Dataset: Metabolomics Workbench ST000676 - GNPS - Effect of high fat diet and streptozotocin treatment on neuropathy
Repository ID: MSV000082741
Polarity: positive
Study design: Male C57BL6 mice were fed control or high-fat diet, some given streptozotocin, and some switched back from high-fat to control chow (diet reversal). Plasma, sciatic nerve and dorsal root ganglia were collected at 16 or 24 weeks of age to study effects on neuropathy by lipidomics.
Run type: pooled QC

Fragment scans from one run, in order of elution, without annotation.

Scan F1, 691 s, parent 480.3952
# m/z	Abundance (%)
88.1132	65
89.1171	25
90.1143	3
167.9945	25
267.0083	3
445.1203	3
445.3541	4
462.2431	11
463.3718	5
480.3978	100

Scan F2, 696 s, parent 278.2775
# m/z	Abundance (%)
98.9758	16
149.0237	100
158.0118	50
205.0859	23
218.0506	6
218.0665	6
243.1208	5

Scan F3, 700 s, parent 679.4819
# m/z	Abundance (%)
59.0630	1
133.0903	1
219.0798	1
511.2399	11
567.3077	4
581.5444	3
619.1736	2
619.1912	1
623.3613	2
623.3869	2
662.4383	4
662.4726	2
679.4896	100

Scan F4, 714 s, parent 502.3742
# m/z	Abundance (%)
88.1131	16
133.0843	2
165.0872	3
291.2336	4
301.1450	2
335.2629	2
359.2054	12
467.4077	2
485.3476	37
502.3752	100
